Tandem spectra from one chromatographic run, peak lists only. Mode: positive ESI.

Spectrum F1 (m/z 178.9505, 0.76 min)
strong (>30%): 101.0065 158.9619 98.9607 137.0237 134.0533 116.9333 113.9651
medium (5-30%): 112.9348

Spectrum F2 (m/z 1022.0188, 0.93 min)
strong (>30%): 943.9889 741.9707 495.8384
medium (5-30%): 832.7083 944.9766 436.8811 812.3168 977.9587 800.6735 610.6134

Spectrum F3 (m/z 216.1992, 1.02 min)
strong (>30%): 116.1048 163.0734 197.0998 156.9334 186.9295 203.9851 117.0539 144.9109 176.9332
medium (5-30%): 144.9804

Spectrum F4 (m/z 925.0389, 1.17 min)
strong (>30%): 922.0119
medium (5-30%): 923.0115 789.9800 677.9766 321.9266 565.9567 454.9385
weak (<5%): 657.8405 349.0705 232.1529

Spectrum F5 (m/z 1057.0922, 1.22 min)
strong (>30%): 136.0729 943.9996 259.0928 133.9816 538.8107 944.9954 114.1052 836.5683
medium (5-30%): 944.0981 676.0040

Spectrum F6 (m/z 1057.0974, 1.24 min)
strong (>30%): 136.0712 943.9907 711.9363 945.0341 921.9991 555.5328 877.5553 859.8692 1013.0460 391.9715

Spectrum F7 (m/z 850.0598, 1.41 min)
strong (>30%): 807.9921 808.9822 809.0295 246.9964 537.3888 255.9150 551.9924 715.0787 604.6273 339.9607

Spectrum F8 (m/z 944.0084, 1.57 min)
strong (>30%): 373.4016 682.1711 684.6635 441.0967 922.0427 590.7508 321.2534 829.9905 670.9478 884.9299

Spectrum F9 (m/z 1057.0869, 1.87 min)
strong (>30%): 943.9995 136.0754 252.9025 503.0971
medium (5-30%): 1021.9224 607.9796 921.5107 899.9424 921.9276 320.7647

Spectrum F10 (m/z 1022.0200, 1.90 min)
strong (>30%): 943.9919
medium (5-30%): 226.9485 892.5251 944.5764 736.6727 576.4808 925.4973 944.9985
weak (<5%): 902.0072

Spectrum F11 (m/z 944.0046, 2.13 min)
strong (>30%): 417.9339 133.9886 165.0515 226.8494 137.0772 224.9350 608.1810 753.3331 727.7001 275.1177

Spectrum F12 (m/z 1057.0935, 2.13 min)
strong (>30%): 136.0759 943.9960
medium (5-30%): 154.0864 787.2809 135.9981 445.8664 539.8049 944.9289 993.9377 1013.9534

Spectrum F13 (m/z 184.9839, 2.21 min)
strong (>30%): 113.9651 100.9704 130.9763 99.9690 118.9727 132.9540 98.9597 102.9379 141.9551
medium (5-30%): 124.9919

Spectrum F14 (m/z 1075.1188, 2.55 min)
strong (>30%): 154.0944 642.4556 157.0483 50.8988 945.0027 944.0306 559.8779 760.5192 938.0871
medium (5-30%): 533.8989

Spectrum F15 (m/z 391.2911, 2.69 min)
strong (>30%): 149.0237 176.9676
medium (5-30%): 167.0829 147.1162 185.9809 308.2077 341.2247 317.0509

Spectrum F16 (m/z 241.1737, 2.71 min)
strong (>30%): 196.1130 168.0809 167.0732 197.1149
medium (5-30%): 159.8993 120.9510 110.0663 181.0765 134.8564 203.8685

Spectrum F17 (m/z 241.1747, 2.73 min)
strong (>30%): 196.1110 167.0736 168.0812
medium (5-30%): 117.0586 180.0804 169.0816 140.9137 118.0648 197.1152 149.0634

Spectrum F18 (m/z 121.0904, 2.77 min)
strong (>30%): 82.1166 82.4199 72.3289 118.0616 106.1490 62.1664

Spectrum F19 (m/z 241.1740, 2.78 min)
strong (>30%): 196.1110 167.0739 168.0799
medium (5-30%): 197.1132 169.0839 117.0567 119.0723 118.0671 53.0364 104.0657

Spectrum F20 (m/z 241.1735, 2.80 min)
strong (>30%): 167.0727 196.1117 168.0803
medium (5-30%): 197.1133 169.0805 102.0937 118.0655 117.0575 166.0687 123.1178

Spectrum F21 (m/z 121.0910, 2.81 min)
strong (>30%): 115.0521 113.0342 118.0680 84.0669 106.0690 91.0550 81.8931
medium (5-30%): 117.0495 54.0837

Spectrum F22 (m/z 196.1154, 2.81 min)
strong (>30%): 196.1130 167.0714 168.0800
medium (5-30%): 153.0087 138.9563 134.9603 140.9940 194.0922 118.0655 116.9289

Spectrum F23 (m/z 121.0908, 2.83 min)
strong (>30%): 102.0694 57.0507 50.9769 66.0447 91.0608 107.0727 63.9874 119.0650 65.0023 85.9792

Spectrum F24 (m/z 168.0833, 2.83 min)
strong (>30%): 79.9933 115.0590 111.0917 134.0463 98.9290 93.0352 166.0631 116.0547 140.0574 139.0534

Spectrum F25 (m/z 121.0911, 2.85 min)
strong (>30%): 115.0553 91.0521 117.0577 45.9693 118.8674 104.0454 113.0346 114.0713 106.0629

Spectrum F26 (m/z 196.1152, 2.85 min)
strong (>30%): 167.0737 168.0796 196.1119
medium (5-30%): 118.0634 169.0810 117.0579 194.0972 166.0644 138.9632 181.1005

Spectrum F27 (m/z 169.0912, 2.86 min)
strong (>30%): 167.0723
medium (5-30%): 166.0642 139.0560 142.0666 115.0542 67.9261 99.1032 98.0185 102.0432 110.9156

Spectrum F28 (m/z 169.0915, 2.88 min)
strong (>30%): 167.0720
medium (5-30%): 166.0666 92.0528 141.0624 118.0636 167.0029 73.9031 130.1506 148.0154 139.0462

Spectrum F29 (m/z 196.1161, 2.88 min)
strong (>30%): 167.0732 168.0791 196.1126
medium (5-30%): 118.0650 125.1320 119.0670 93.1022 138.1160 166.0662 170.0880

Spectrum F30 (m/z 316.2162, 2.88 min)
strong (>30%): 123.1115 171.0932 116.1039 184.0288 167.0826 114.0925 244.9767 94.9007 128.0070 176.0312

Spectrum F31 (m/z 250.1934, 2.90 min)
strong (>30%): 116.1053 123.1157 171.0984
medium (5-30%): 124.1211 45.9746 102.0902 120.0560 216.9447 119.0888 122.0543

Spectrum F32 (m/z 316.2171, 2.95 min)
strong (>30%): 102.0929 274.0243 123.1169 167.0725 194.0916 115.0359
medium (5-30%): 171.0969 107.0470 152.9669 120.0530

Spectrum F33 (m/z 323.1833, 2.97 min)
strong (>30%): 276.0201 167.0779 194.0961
medium (5-30%): 131.0013 168.0736 177.0707 115.9582 195.0762 166.0579 218.1042

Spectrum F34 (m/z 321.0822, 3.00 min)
strong (>30%): 276.0245 167.0732 274.0236
medium (5-30%): 275.0210 277.0212 156.0095 199.0154 209.2285 193.0881 275.0450

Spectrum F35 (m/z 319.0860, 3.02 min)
strong (>30%): 167.0743 276.0211 274.0208 194.0957
medium (5-30%): 168.0775 275.0230 247.9910 245.9889 180.0788 246.9801

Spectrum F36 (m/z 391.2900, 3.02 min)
strong (>30%): 284.1967 66.0365 326.2558 91.0549 102.0917 202.1039 346.7462 143.8655 149.0282 56.8898

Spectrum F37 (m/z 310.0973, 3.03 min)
strong (>30%): 163.0427 186.0539
medium (5-30%): 85.9200 164.0421 295.1990 133.0318 185.9507 168.9245 135.0414 101.0263

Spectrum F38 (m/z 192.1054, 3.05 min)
strong (>30%): 134.0608 192.1015 103.0488 107.0694 108.0830 99.9709 149.0778 106.0632 176.9726 132.9446

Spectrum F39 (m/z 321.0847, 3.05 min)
strong (>30%): 167.0733 276.0209 274.0208
medium (5-30%): 168.0759 180.0781 245.9930 275.0262 195.0950 141.0446 194.0933

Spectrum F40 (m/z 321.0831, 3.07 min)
strong (>30%): 276.0178 274.0225 167.0731
medium (5-30%): 194.0977 168.0826 277.0201 118.0594 275.0240 170.9619 245.9883

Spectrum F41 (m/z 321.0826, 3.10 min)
strong (>30%): 276.0182 274.0228 167.0745
medium (5-30%): 194.0917 244.9868 277.0249 247.9962 180.0795 275.0266 170.9588

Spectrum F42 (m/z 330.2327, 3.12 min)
strong (>30%): 116.1066 134.0607 115.0380 162.0546
medium (5-30%): 147.0413 123.1144 196.9570 198.1880 236.9077 137.9197

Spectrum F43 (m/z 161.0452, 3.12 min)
strong (>30%): 139.0542 119.0727 89.0492 101.0024 128.9546 136.9607 142.0642 140.0667
medium (5-30%): 118.0615 140.0455

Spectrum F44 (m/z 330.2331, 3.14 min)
strong (>30%): 116.1075
medium (5-30%): 194.0490 123.1163 162.0525 117.1107 115.0355 121.1042 162.1418 142.1202 110.9805

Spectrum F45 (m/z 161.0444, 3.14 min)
strong (>30%): 128.0499 141.0696 135.9262 154.1433 118.0637 141.0436 65.9234 139.0541 137.8567 146.0943

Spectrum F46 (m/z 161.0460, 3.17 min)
strong (>30%): 139.0528 141.0571 118.0617 140.0484 101.9448 127.9533 100.9306 117.0583
medium (5-30%): 145.0691 132.8990

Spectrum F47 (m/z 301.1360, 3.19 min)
strong (>30%): 184.0162 186.0132 100.1136
medium (5-30%): 140.9983 154.0052 228.0438 126.0124 156.0209 185.0130 215.0059

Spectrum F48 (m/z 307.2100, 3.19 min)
strong (>30%): 116.1087 216.1173 202.1078 123.1175 145.0492 99.0445 217.1210 176.0950 227.1046
medium (5-30%): 193.0798

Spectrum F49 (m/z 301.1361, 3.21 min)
strong (>30%): 184.0190 116.1078 202.1043 186.0088 141.0005 99.0421 168.9911
medium (5-30%): 145.0513 126.8345 143.0958

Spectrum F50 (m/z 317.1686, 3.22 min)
strong (>30%): 274.0224 167.0734
medium (5-30%): 244.9831 194.0999 245.9913 144.0234 168.0794 188.0476 180.0811 275.0240

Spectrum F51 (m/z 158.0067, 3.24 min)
strong (>30%): 139.0507 124.9765 118.0660 140.0522 141.0580 143.0732 98.9469 154.0743 156.0769
medium (5-30%): 113.0407

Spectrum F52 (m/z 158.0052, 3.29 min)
strong (>30%): 155.9549 139.0534 137.0400 140.9539 115.0620 118.0621 116.9763 120.9400 140.0621 115.0449

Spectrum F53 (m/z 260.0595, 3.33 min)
strong (>30%): 186.0547 160.0415
medium (5-30%): 186.0216 159.0433 130.0668 234.9514 200.0079 148.8157 131.0561 130.0316

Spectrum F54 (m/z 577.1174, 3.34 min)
strong (>30%): 300.0432 413.2398 251.0325 274.0361 511.2461 302.0576 301.0470 252.0394 96.0696 159.0396

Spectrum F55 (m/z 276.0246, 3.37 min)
strong (>30%): 186.0547 167.0753 234.9442 232.0712 117.0624 151.9520 230.0737 274.1876 203.0281
medium (5-30%): 126.1115

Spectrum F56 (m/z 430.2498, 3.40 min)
strong (>30%): 216.1228 159.0665 123.1163
medium (5-30%): 160.0602 216.0661 99.0455 139.8689 73.9459 174.0564 102.0893

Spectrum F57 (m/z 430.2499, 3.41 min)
strong (>30%): 216.1231 159.0658 102.0921 123.1175 124.1256 217.1254 99.0413
medium (5-30%): 144.9898 224.1506 66.0301

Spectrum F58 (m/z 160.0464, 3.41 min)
strong (>30%): 141.0662 140.0560 139.0543 143.8179 95.9194 117.0603 117.9556 128.0476 115.0501 109.0121

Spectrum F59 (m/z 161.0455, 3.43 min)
strong (>30%): 139.0546
medium (5-30%): 140.0560 141.0595 115.0544 119.0724 74.0555 106.0659 80.8858 152.9939 127.9779

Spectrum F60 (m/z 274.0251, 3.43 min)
strong (>30%): 167.0780
medium (5-30%): 226.8345 194.0989 86.1213 98.9725 184.0830 196.9347 216.9360 247.9735 88.0566

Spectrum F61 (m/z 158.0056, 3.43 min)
strong (>30%): 139.0552 118.0631 116.0632 155.0688 156.0618 95.9721 138.9431 142.9863 152.8266 73.0314

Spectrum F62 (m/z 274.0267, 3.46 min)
strong (>30%): 167.0737 118.0658 194.0939
medium (5-30%): 193.0918 246.9836 170.9610 168.0737 195.1012 244.9746 118.1373

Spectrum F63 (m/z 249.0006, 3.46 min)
strong (>30%): 167.0725
medium (5-30%): 245.9917 168.0789 166.0638 166.0117 169.0835 86.9266 168.9646 160.0496 139.0487

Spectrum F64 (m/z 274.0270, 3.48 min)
strong (>30%): 167.0716
medium (5-30%): 166.0673 246.9859 194.0925 118.0651 195.1015 245.9914 168.0722 168.9641 166.9927

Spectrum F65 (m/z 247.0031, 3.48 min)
strong (>30%): 167.0728
medium (5-30%): 168.0811 140.0620 168.9702 142.8124 120.0813 128.0544 168.0334 90.0456 101.9588

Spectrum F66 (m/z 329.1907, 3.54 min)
strong (>30%): 162.0549 91.0550 147.0460 134.0592 294.1491 227.1163 163.0603 107.0510 144.0638
medium (5-30%): 136.0492

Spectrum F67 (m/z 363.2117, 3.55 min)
strong (>30%): 199.1136 169.1006 120.0812 91.0546 117.0666 178.0758 266.0297 92.0525 131.0742 173.1202

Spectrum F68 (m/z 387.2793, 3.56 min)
strong (>30%): 205.1288 206.1320
medium (5-30%): 318.0613 178.1191 125.0230 156.1064 178.9986 181.2343 334.2601 196.9458

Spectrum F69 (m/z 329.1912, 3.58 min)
strong (>30%): 162.0558
medium (5-30%): 134.0602 91.0560 106.0659 165.0562 147.0488 294.1468 135.0449 311.1795 190.0853

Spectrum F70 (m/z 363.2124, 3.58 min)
strong (>30%): 91.0549 174.1282 160.1095 132.0806 146.0992 149.0683 269.7632
medium (5-30%): 254.9261 117.0625 175.1365

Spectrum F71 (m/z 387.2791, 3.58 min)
strong (>30%): 205.1304
medium (5-30%): 206.1365 245.8813 102.0895 155.0689 77.9172 162.0557 123.0217 203.1870 275.8545

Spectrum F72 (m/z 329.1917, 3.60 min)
strong (>30%): 162.0554
medium (5-30%): 294.1498 147.0447 134.0603 163.0561 91.0547 190.0864 164.0700 106.0672 135.0434

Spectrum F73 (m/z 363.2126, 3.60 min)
strong (>30%): 91.0540
medium (5-30%): 92.0587 172.1104 175.1279 202.1076 174.1257 160.1082 242.9658 91.0038 124.1257

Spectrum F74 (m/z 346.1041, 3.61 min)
strong (>30%): 217.9692 249.9995 169.0166 346.1086 83.1098 331.2255 128.0815 112.1073 162.0076 123.1122

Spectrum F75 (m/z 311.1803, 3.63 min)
strong (>30%): 162.0540 164.0737 134.0539
medium (5-30%): 164.0915 72.0483 92.0644 117.0646 133.0541 145.0474 91.0527

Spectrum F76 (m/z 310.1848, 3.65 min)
strong (>30%): 91.0537 162.0514 218.1161 133.0664 172.1232 172.1034 240.0952 50.9527 180.0654
medium (5-30%): 134.0647

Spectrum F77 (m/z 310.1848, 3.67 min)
strong (>30%): 91.0559 133.0642 169.8962 249.9331 132.0856 162.0532 212.0421 226.0977 276.9100 289.1813

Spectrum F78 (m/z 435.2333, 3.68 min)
strong (>30%): 435.2276
medium (5-30%): 255.9631 216.9009 117.0689 262.0907 91.0702 193.8772 386.8899 206.0767 89.0399

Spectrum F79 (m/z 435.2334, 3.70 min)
strong (>30%): 279.1399 246.1059 196.9179 337.3787 132.0810 91.0569 155.0019 98.0657 278.9005 186.9156

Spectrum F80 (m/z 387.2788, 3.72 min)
strong (>30%): 205.1307 178.1190
medium (5-30%): 206.1356 206.9773 337.8975 128.1105 125.0229 172.9002 207.1492 120.9507

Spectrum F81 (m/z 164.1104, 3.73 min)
strong (>30%): 106.0673 158.0970 107.0756 157.9544 146.0941
medium (5-30%): 112.9410

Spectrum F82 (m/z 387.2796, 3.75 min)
strong (>30%): 205.1304
medium (5-30%): 178.1192 206.1362
weak (<5%): 179.1229 197.1413 322.9355 162.1062 46.0678 149.0268 81.0577

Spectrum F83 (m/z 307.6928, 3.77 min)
strong (>30%): 133.0654 289.1761 210.1274 97.0777 115.0540 130.0782
medium (5-30%): 272.1548 176.1266 244.9241 174.1082

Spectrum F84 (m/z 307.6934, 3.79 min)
strong (>30%): 133.0645 97.0762 210.1273 174.0967
medium (5-30%): 120.0461 103.0564 289.1813 194.0895 132.0879 115.0506

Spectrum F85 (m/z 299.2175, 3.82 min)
strong (>30%): 299.2145 254.1908 212.1365 198.1249 291.0963 184.1140 224.1461 170.0880 186.1227
medium (5-30%): 185.1143

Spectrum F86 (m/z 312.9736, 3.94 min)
strong (>30%): 260.0553 154.0594 210.1309 155.0600 267.1870 155.0764 162.0634 272.1286 285.1006 133.0826

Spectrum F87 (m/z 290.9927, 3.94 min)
strong (>30%): 159.0038
medium (5-30%): 154.9178 125.0499 155.0343 167.0752 268.8749 223.9631 245.1610 118.0854 160.8646

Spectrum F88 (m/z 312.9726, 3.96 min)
strong (>30%): 208.1162 167.0746 180.0803 154.0662 171.0929 193.0871 112.1146 102.1237 178.9242 183.0944

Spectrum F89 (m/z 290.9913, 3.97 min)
strong (>30%): 159.0058 233.9243
medium (5-30%): 91.1063 98.9951 139.8360 89.9417 216.1223 209.1337 161.1524 149.0124

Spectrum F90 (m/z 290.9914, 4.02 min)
strong (>30%): 159.0051
medium (5-30%): 99.0280 126.0557 203.0623 183.9482 97.9949 162.0026 160.0046 258.1299 98.9958

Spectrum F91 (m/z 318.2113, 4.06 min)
strong (>30%): 114.0916 159.1181 149.0596 160.1223 274.0277 105.0344 267.8086 167.0718 231.1383
medium (5-30%): 102.0895

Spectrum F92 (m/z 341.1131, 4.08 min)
strong (>30%): 102.0476 179.0247 181.0701 177.0122 224.9755 189.0175 125.8745 125.1565 172.0743 188.9810

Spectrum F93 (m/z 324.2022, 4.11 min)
strong (>30%): 167.0864
medium (5-30%): 165.0712 168.0836 152.0656 107.9590 166.0738 282.9803 101.0224 261.9939 102.0854

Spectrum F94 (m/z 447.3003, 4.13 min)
strong (>30%): 166.0271 123.1232 235.0733 261.9715 110.9554 224.9858 309.1342 414.8596 197.1387 151.0798

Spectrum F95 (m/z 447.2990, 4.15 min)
strong (>30%): 447.2953
medium (5-30%): 297.9449 359.3414 275.8776 162.9869 344.8593 313.0307 140.0503 423.0970 263.1390

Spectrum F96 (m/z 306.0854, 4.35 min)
strong (>30%): 158.9750 160.9739
medium (5-30%): 130.0736 129.0725 123.0062 203.0991 124.9987 128.9570 225.0545 91.0551

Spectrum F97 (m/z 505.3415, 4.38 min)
strong (>30%): 505.3345
medium (5-30%): 286.8679 498.7994 205.1267 477.2956 292.2086 341.8504 175.0429 212.9244 345.0519

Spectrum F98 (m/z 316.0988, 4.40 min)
strong (>30%): 221.0407 231.0043 236.0644 235.0562 233.0031 245.0171 202.0746 210.0481 238.0511 271.0342

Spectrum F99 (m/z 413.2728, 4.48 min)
strong (>30%): 234.0800 248.0899 216.0432 340.0941 394.0205 233.0798 339.2207 248.1150 314.0073 357.0911

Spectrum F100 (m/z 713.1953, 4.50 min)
strong (>30%): 357.0972 340.0944 233.0752
medium (5-30%): 358.0959 234.0846 359.0984 342.0703 341.0906 247.0902 297.0787

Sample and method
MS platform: maXis
Preparation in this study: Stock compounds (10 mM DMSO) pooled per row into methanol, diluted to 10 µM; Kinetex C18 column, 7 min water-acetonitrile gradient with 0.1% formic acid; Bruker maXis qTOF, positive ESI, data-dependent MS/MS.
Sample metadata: extract: methanol; run type: standard; dose: 10 µM
Project: NIH Pharmacologically Active Library
